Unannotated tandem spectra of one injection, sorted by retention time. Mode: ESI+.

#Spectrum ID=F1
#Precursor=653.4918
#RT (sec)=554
mass/charge,RA
132.994,51
147.963,34
158.981,31
230.909,31
243.891,31
246.926,33
260.906,46
266.943,42
270.955,42
294.911,35
312.944,39
336.832,1000
337.835,269
337.951,31
338.837,39
364.843,56
367.968,33
370.940,56
411.041,44
545.076,40
650.937,40
651.008,68

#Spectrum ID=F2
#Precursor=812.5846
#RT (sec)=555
mass/charge,RA
115.018,121
116.998,125
173.012,125
174.992,134
231.009,136
260.025,72
260.895,65
283.035,237
289.003,65
364.836,172
365.833,76
634.068,94
779.004,67
795.987,76
808.039,107
808.966,944
809.465,1000
809.967,562
810.039,198
810.464,273
810.957,194
811.021,145

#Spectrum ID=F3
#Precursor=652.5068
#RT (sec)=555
mass/charge,RA
119.997,34
178.967,35
186.961,35
200.958,38
232.986,34
260.888,53
266.939,43
283.035,42
296.928,48
323.040,42
336.833,1000
337.834,291
360.944,112
361.943,35
364.844,34
365.004,30
378.944,90
379.945,77
380.941,33
411.028,108
648.950,55
650.975,109

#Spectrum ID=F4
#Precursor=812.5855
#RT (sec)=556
mass/charge,RA
115.017,86
116.994,88
173.015,220
174.014,68
174.992,62
231.008,107
232.987,82
283.033,239
284.036,76
289.021,62
364.840,92
365.839,52
777.990,56
797.909,55
808.047,131
808.449,85
808.891,53
808.964,828
809.463,1000
809.966,521
810.468,320
810.969,152

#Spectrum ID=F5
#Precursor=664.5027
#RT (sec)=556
mass/charge,RA
115.014,236
115.988,226
116.995,406
134.862,226
173.011,566
226.973,245
232.979,255
238.923,226
260.901,443
287.943,245
309.026,283
310.030,226
328.013,245
336.833,264
348.875,264
364.840,1000
364.879,245
655.958,302
656.466,349
657.949,245
661.971,359
662.966,425

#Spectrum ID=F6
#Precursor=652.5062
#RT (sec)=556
mass/charge,RA
112.971,34
118.993,33
152.970,36
248.941,35
260.895,55
266.940,50
296.925,47
336.832,1000
337.832,233
338.839,36
360.944,107
361.937,33
370.938,68
378.937,76
392.479,33
406.044,34
411.028,68
492.989,52
607.979,33
648.456,33
650.902,33
650.996,87

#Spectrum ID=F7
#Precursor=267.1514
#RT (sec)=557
mass/charge,RA
100.976,415
110.988,396
113.005,547
166.972,377
178.962,434
184.969,377
208.954,434
230.951,698
232.976,434
248.944,283
251.762,434
264.889,472
264.924,1000

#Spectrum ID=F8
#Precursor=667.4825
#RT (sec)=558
mass/charge,RA
115.020,160
116.996,87
173.015,100
231.011,52
232.985,66
324.934,61
352.799,48
364.838,73
602.937,48
628.928,54
655.469,230
655.976,55
656.459,57
657.940,96
658.448,60
658.948,54
663.020,46
663.975,1000
664.478,746
664.978,377
665.472,315
665.967,87

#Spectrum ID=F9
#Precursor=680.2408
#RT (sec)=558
mass/charge,RA
283.036,50
336.832,423
337.836,99
364.841,1000
365.844,229
366.847,55

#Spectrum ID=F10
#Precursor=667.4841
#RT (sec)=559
mass/charge,RA
115.020,104
116.997,37
173.013,103
174.991,36
226.943,45
231.009,45
232.985,41
324.932,40
329.971,49
364.838,88
560.942,38
655.468,97
655.970,141
656.474,70
657.941,49
663.027,41
663.974,1000
664.477,957
664.979,355
665.478,290
665.939,64
665.971,54

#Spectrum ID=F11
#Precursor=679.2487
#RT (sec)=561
mass/charge,RA
283.035,68
284.037,33
336.833,485
337.836,106
364.843,1000
365.844,227
366.844,47
676.066,49

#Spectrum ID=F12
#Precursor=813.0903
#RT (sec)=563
mass/charge,RA
115.019,111
116.996,92
117.998,33
173.015,228
174.018,47
174.990,62
231.009,92
232.989,42
283.036,142
284.040,73
371.945,37
801.448,31
808.964,533
809.038,95
809.245,36
809.465,877
809.968,631
810.469,233
810.971,84
811.439,1000

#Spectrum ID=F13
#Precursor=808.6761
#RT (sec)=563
mass/charge,RA
115.018,290
116.996,182
117.999,61
156.993,68
173.014,625
174.012,62
174.989,85
176.966,68
231.008,164
232.985,157
233.990,58
249.999,55
283.033,1000
284.039,202
285.034,102
288.998,58
307.016,68
365.848,75
426.953,55
800.963,76
801.453,68
806.015,98

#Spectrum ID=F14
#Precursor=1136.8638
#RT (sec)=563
mass/charge,RA
117.003,52
121.005,50
139.001,46
150.990,43
225.944,52
232.961,45
236.939,43
288.929,45
294.011,43
307.016,46
309.029,1000
310.031,296
336.831,56
364.836,100
365.840,46
461.457,43
508.133,43
617.010,48
1131.881,52
1131.937,59
1132.909,46
1135.026,52

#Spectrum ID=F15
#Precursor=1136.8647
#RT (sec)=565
mass/charge,RA
109.012,35
114.982,40
309.029,1000
310.033,295
311.031,48

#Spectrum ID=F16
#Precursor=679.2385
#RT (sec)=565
mass/charge,RA
283.033,64
336.833,545
337.835,97
364.842,1000
365.843,257
366.847,48
676.068,33

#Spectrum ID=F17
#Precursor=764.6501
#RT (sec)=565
mass/charge,RA
99.036,72
116.997,130
144.990,64
176.974,66
270.939,72
283.033,1000
284.038,366
289.947,66
307.013,205
309.024,94
324.035,86
336.831,141
364.843,125
524.933,111
599.001,83
746.398,75
760.899,75
760.949,100
761.259,100
761.967,208
762.958,136
763.022,122

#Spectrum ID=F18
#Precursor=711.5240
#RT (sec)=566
mass/charge,RA
116.992,73
173.013,105
174.988,78
214.980,76
242.982,78
260.898,81
323.028,116
327.868,81
337.842,76
364.840,876
365.843,1000
366.843,237
371.939,89
398.950,81
676.942,86
707.006,105
707.931,113
708.012,111
709.002,135
709.504,84
709.968,148
710.017,164

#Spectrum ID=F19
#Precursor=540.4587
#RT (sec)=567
mass/charge,RA
132.976,149
133.010,78
146.947,74
146.996,142
150.990,81
156.972,74
162.939,81
174.969,152
184.961,84
192.965,388
193.968,123
194.980,110
204.760,78
210.962,1000
260.900,207
282.937,78
305.888,84
336.834,123
521.030,87
522.992,78
524.110,78
538.056,78

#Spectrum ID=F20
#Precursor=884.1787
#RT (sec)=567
mass/charge,RA
100.982,163
115.017,238
116.996,349
163.943,221
173.008,204
173.996,174
210.963,314
231.009,308
232.927,297
309.028,180
311.034,215
323.029,180
364.842,1000
544.980,1000
545.985,541
781.256,145
813.039,145
879.023,180
880.031,448
880.988,174
881.878,169
881.994,378

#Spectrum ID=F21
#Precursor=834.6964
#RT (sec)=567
mass/charge,RA
116.996,192
158.973,185
162.952,185
189.010,192
235.949,185
260.897,185
275.977,185
307.024,200
309.029,1000
310.029,369
354.959,185
364.836,677
383.067,185
463.958,215
520.985,231
668.038,308
669.056,277
829.397,185
829.962,185
830.943,423
832.468,215
832.941,277

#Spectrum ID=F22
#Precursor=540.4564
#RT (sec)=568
mass/charge,RA
98.962,126
100.978,143
104.987,78
118.991,85
130.960,88
133.992,78
174.967,116
184.818,78
184.961,78
192.966,344
193.963,78
210.962,1000
211.967,323
226.772,102
241.010,92
260.903,119
283.051,85
299.062,109
336.833,85
337.854,95
416.904,85
538.009,99

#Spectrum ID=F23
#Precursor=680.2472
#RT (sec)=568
mass/charge,RA
336.832,577
337.834,114
338.836,37
364.841,1000
365.843,230
366.848,31

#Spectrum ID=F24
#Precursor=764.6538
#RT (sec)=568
mass/charge,RA
95.012,76
96.996,76
109.014,89
132.993,92
136.984,79
193.037,82
247.042,82
276.955,82
283.035,1000
284.035,181
303.997,86
307.014,188
322.971,89
336.836,122
493.938,99
760.841,79
760.937,79
761.005,115
761.906,148
762.049,109
762.937,92
763.014,188

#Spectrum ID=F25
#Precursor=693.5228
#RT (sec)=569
mass/charge,RA
115.016,741
116.996,541
124.023,318
151.030,330
173.013,824
231.007,341
255.029,895
260.897,494
283.030,471
288.015,459
309.028,365
336.834,483
350.930,518
364.841,424
365.848,353
380.800,659
684.470,1000
684.965,636
689.969,694
690.961,859
691.906,353
691.959,659

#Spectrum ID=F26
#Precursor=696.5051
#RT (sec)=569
mass/charge,RA
115.019,203
173.015,216
174.993,95
231.008,112
232.987,118
255.024,141
276.956,92
281.020,108
329.985,92
336.842,115
380.806,193
395.482,98
486.932,102
661.983,92
684.975,200
685.978,95
691.949,118
692.969,1000
693.475,866
693.974,541
694.479,272
694.969,367

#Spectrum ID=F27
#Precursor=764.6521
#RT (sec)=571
mass/charge,RA
173.013,134
212.013,126
283.037,1000
284.037,269
307.014,155
315.964,118
341.969,122
364.842,252
379.994,109
398.036,105
462.943,122
697.914,130
727.023,105
759.849,147
759.926,118
760.921,134
761.013,126
761.459,143
762.035,298
762.923,113
762.966,244
763.033,113

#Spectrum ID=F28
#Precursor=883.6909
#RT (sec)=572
mass/charge,RA
107.880,351
115.019,425
173.012,372
184.974,277
227.016,1000
232.979,425
309.030,425
310.032,404
312.055,287
323.033,436
334.949,277
336.833,585
364.844,745
485.907,287
814.043,277
848.951,277
854.913,277
879.025,425
880.021,617
880.984,681
881.878,362
881.972,808

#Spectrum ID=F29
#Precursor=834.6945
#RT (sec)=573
mass/charge,RA
109.014,143
123.018,114
135.010,119
204.951,114
231.021,114
260.996,214
309.028,1000
310.034,419
311.041,171
312.043,138
314.975,114
350.935,114
364.840,262
533.641,129
648.391,124
651.044,119
669.050,157
830.762,114
830.937,157
832.017,291
832.896,229
833.042,224

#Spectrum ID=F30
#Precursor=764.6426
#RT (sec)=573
mass/charge,RA
173.013,222
174.012,65
242.011,68
242.943,102
260.897,91
283.034,1000
284.035,259
307.018,130
309.029,86
315.034,70
323.026,117
336.829,102
364.844,91
511.949,68
727.032,91
759.903,78
760.020,81
760.958,107
761.468,99
762.034,295
762.949,128
763.031,120

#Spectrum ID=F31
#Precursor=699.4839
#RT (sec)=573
mass/charge,RA
162.943,98
173.015,118
242.975,40
283.028,67
309.030,336
359.893,87
364.843,39
484.962,38
544.913,44
600.949,46
660.974,51
686.943,55
687.445,37
694.957,43
695.448,591
695.952,1000
696.451,447
696.638,61
696.860,42
696.955,198
697.455,51
697.925,670

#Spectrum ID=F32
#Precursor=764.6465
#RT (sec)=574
mass/charge,RA
148.004,68
161.005,68
203.001,80
283.035,1000
284.036,415
307.020,144
308.014,158
323.033,80
336.828,177
350.926,94
364.846,217
675.991,73
727.019,85
728.021,71
760.006,71
760.989,87
761.056,80
761.593,92
761.910,80
762.033,446
762.932,99
763.035,307

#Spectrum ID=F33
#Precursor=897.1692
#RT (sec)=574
mass/charge,RA
115.020,608
116.995,810
117.996,342
156.978,405
173.015,950
174.991,747
189.000,494
231.010,342
232.987,405
283.039,1000
291.116,367
307.021,443
336.829,773
364.838,595
428.941,380
558.044,355
892.906,620
892.993,380
893.900,608
893.999,405
894.883,431
894.931,836

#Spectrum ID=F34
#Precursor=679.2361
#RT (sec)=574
mass/charge,RA
283.035,34
336.834,623
337.835,126
364.843,1000
365.845,260
366.848,56
676.966,33

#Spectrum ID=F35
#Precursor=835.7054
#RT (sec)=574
mass/charge,RA
104.983,69
113.009,86
173.016,92
202.979,75
309.031,653
310.032,301
311.038,160
373.998,86
418.449,72
530.905,72
544.898,77
558.984,75
577.058,75
623.500,72
817.027,86
831.923,123
832.010,132
832.501,72
832.945,100
833.012,149
833.482,112
834.033,1000

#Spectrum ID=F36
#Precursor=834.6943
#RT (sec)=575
mass/charge,RA
142.985,74
144.986,77
178.930,71
178.997,80
205.996,74
213.982,74
274.939,71
309.029,1000
310.031,128
311.044,142
336.830,151
356.993,83
364.837,80
398.984,86
480.930,71
486.854,71
830.930,92
831.448,110
831.920,181
832.011,140
832.927,98
833.007,154

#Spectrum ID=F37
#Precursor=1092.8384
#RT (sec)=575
mass/charge,RA
115.014,41
140.981,32
142.866,36
160.965,38
209.011,33
257.713,32
260.899,91
281.022,32
293.018,33
309.030,1000
310.033,197
311.036,43
335.019,32
353.012,35
436.909,35
448.933,35
590.985,36
875.437,39
884.989,38
1087.940,42
1089.867,36
1092.841,41

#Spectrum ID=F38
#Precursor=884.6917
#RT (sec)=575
mass/charge,RA
104.946,144
115.023,168
163.023,196
212.004,144
227.017,838
242.980,144
260.898,150
323.021,179
336.931,150
364.847,451
442.987,150
536.919,162
542.950,162
572.986,208
729.014,150
827.941,179
852.939,144
879.999,225
880.971,202
881.032,179
881.957,728
882.979,1000

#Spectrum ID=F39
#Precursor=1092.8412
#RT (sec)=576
mass/charge,RA
129.885,31
139.001,33
167.016,31
216.907,33
253.018,40
267.048,37
307.027,39
309.031,1000
310.033,251
311.036,49
383.037,34
397.064,33
413.054,34
424.949,34
445.038,40
540.900,43
674.038,36
780.991,42
813.111,33
825.963,39
1088.941,43
1089.897,42

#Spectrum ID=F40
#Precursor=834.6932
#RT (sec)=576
mass/charge,RA
95.012,90
96.010,90
136.014,90
173.015,123
207.943,90
232.985,108
307.020,149
309.030,1000
310.034,336
311.042,231
357.981,93
364.841,164
365.845,131
406.297,101
417.997,93
456.948,93
495.141,104
554.949,101
604.061,93
832.013,291
832.935,175
833.022,194

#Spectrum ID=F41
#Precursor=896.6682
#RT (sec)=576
mass/charge,RA
115.017,628
116.996,681
173.013,1000
174.994,447
231.014,574
232.019,319
232.992,670
283.030,468
297.031,319
307.029,309
322.995,574
336.835,372
350.923,309
365.848,309
559.039,340
811.031,426
814.418,319
890.422,309
892.938,351
892.983,585
893.975,447
894.434,468

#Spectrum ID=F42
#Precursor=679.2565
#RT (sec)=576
mass/charge,RA
283.034,46
336.834,337
337.835,122
364.842,1000
365.844,216
366.845,95
676.056,31

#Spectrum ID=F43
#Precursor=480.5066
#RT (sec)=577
mass/charge,RA
108.925,345
108.973,414
132.878,397
132.975,328
134.902,362
141.001,1000
158.026,362
200.048,362
214.047,362
256.057,621
257.064,328
260.719,328
260.898,362
264.813,379
310.888,362
312.074,362
336.834,724
365.842,362
435.027,328
438.108,466
464.004,328
465.010,328

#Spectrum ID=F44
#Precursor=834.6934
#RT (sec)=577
mass/charge,RA
95.006,59
117.001,59
135.010,94
149.008,59
174.993,59
177.004,59
182.952,73
232.990,101
250.881,63
307.017,110
309.031,1000
310.035,408
311.041,73
364.843,101
365.844,66
438.033,66
503.488,63
572.985,87
831.934,59
832.029,131
832.950,169
832.998,127

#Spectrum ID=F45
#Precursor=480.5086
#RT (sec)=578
mass/charge,RA
107.056,525
107.939,550
112.058,575
113.102,475
123.080,475
141.076,1000
144.911,475
183.161,500
185.068,475
223.014,475
228.183,525
240.100,475
244.885,500
256.200,600
283.099,575
326.887,525
337.023,850
354.997,500
365.055,600
445.694,625
465.258,825
466.263,525

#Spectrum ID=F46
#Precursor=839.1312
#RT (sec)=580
mass/charge,RA
115.112,192
117.092,167
173.150,203
175.134,90
185.123,82
227.200,307
272.264,101
309.282,277
310.275,291
311.290,307
313.308,82
337.097,195
365.138,178
830.117,93
830.630,107
834.700,140
835.712,252
836.129,104
836.617,145
836.715,170
837.627,195
839.138,1000

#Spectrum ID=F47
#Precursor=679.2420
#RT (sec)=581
mass/charge,RA
283.260,40
337.103,434
338.108,117
339.111,37
365.134,1000
366.137,279
367.139,50
676.603,49

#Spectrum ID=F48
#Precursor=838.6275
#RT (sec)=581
mass/charge,RA
115.110,59
117.088,52
149.131,35
159.138,46
173.150,154
227.199,126
231.192,68
233.173,41
309.277,239
365.131,37
371.234,37
427.296,38
662.604,35
830.125,43
830.631,40
834.705,154
835.700,199
836.093,37
836.615,62
836.703,106
836.867,39
838.629,1000

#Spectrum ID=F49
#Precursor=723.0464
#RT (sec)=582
mass/charge,RA
115.109,140
117.091,84
173.151,77
175.133,89
283.262,1000
284.263,275
365.138,130
381.109,365
407.359,92
517.356,79
688.581,82
714.034,97
714.192,107
719.563,84
719.629,110
720.214,82
720.551,176
720.629,475
721.315,528
721.475,92
721.530,219
723.048,612

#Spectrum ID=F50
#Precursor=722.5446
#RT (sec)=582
mass/charge,RA
117.089,93
173.152,116
233.169,112
267.157,116
283.261,644
284.264,129
337.101,117
381.108,263
382.104,91
383.106,106
641.440,72
714.542,76
718.617,93
719.511,89
719.548,89
719.617,97
719.878,68
720.208,131
720.547,199
720.631,555
720.979,68
722.549,1000

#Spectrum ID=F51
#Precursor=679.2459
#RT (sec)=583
mass/charge,RA
283.258,69
337.103,615
338.104,151
365.134,1000
366.136,291
367.141,35
676.609,84

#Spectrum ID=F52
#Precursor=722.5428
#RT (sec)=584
mass/charge,RA
115.108,92
117.092,42
173.152,144
231.193,52
233.171,59
261.109,43
283.261,300
284.264,96
365.135,66
381.106,124
382.115,36
714.026,85
714.537,65
715.034,37
718.622,47
719.622,72
719.875,46
720.221,67
720.541,44
720.630,277
720.889,43
722.547,1000

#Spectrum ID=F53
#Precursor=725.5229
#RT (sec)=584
mass/charge,RA
115.112,153
117.092,203
173.153,196
174.156,86
231.194,75
233.172,74
243.937,65
283.264,111
337.101,120
381.106,180
715.033,104
721.610,122
721.886,92
722.045,84
722.199,84
722.315,68
722.549,1000
722.637,97
722.695,88
723.049,977
723.557,682
725.533,937

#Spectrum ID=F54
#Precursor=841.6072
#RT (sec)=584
mass/charge,RA
115.110,159
117.089,141
173.153,162
175.134,55
227.196,117
228.200,53
231.194,136
299.739,51
310.278,66
337.104,51
365.133,170
372.236,55
601.423,53
831.110,59
837.605,77
838.135,67
838.632,761
839.136,1000
839.642,517
839.834,53
839.950,58
841.611,594

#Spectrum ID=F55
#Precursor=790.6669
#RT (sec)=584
mass/charge,RA
95.086,98
105.070,78
145.104,74
149.090,81
184.900,95
261.147,78
283.257,101
298.731,81
309.277,764
311.291,223
337.103,122
365.138,166
480.503,81
523.211,91
578.517,81
583.904,78
705.625,84
725.686,81
787.095,78
787.577,84
788.646,186
790.675,1000

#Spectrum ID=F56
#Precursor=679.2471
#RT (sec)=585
mass/charge,RA
283.259,110
337.103,454
338.106,88
339.108,42
365.134,1000
366.137,229
367.139,46
676.608,44

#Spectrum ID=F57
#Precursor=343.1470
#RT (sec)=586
mass/charge,RA
95.086,52
105.033,205
107.964,50
116.082,45
128.117,41
153.088,39
155.104,39
163.074,1000
164.079,151
165.080,48
191.062,43
217.081,39
236.937,50
254.188,48
259.061,45
261.110,39
291.186,48
301.129,39
309.203,78
311.217,85
341.228,50
341.266,56

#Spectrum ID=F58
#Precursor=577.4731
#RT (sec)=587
mass/charge,RA
109.065,80
121.102,99
184.886,110
233.173,83
261.109,489
267.156,159
270.981,159
277.176,80
279.228,140
321.972,87
324.102,80
337.104,1000
338.109,337
339.173,83
365.134,629
366.145,299
367.140,178
533.267,151
571.941,80
572.468,106
572.887,80
577.480,311

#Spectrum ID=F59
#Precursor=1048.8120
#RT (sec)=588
mass/charge,RA
89.903,79
109.056,72
143.110,92
148.003,89
155.130,92
174.152,82
243.942,75
309.279,1000
310.283,210
337.102,134
343.235,72
348.118,79
365.141,121
379.928,72
695.449,75
792.598,92
841.829,79
864.108,75
886.601,82
996.623,75
1006.926,72
1045.257,79

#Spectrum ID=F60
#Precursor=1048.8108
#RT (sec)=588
mass/charge,RA
122.920,56
226.958,54
247.094,56
261.102,87
262.112,56
277.215,68
309.278,1000
309.326,54
310.279,169
311.279,101
311.930,61
330.984,54
342.233,63
349.208,54
464.893,56
475.013,59
731.605,59
753.479,63
1044.767,56
1045.867,73
1046.728,80
1048.820,244

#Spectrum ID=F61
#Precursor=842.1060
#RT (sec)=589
mass/charge,RA
101.095,41
115.112,117
117.089,91
173.152,209
174.154,46
175.137,35
227.201,56
231.192,103
261.103,31
289.236,41
337.107,47
357.278,33
604.516,31
664.613,50
830.626,35
831.114,57
836.709,41
838.635,471
839.134,1000
839.637,534
840.140,262
842.115,314

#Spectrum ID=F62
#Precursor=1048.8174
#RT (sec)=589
mass/charge,RA
117.088,87
137.138,79
148.961,87
201.165,83
216.124,79
227.032,83
229.083,97
261.106,108
277.174,79
277.214,87
286.984,87
289.154,97
309.279,1000
310.281,332
311.283,137
317.002,90
422.820,87
544.289,87
719.445,112
1046.693,83
1046.748,123
1048.822,780

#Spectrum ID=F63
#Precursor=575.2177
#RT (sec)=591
mass/charge,RA
135.005,68
148.905,58
150.963,56
161.010,51
177.047,96
226.948,53
239.084,53
259.092,56
261.109,410
265.144,58
267.156,58
299.248,53
336.997,56
337.104,1000
338.106,304
365.133,494
365.788,56
366.138,104
368.794,58
374.909,68
465.819,53
490.823,53

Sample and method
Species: Homo sapiens
Acquired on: maXis
Run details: material: skin swab
Project: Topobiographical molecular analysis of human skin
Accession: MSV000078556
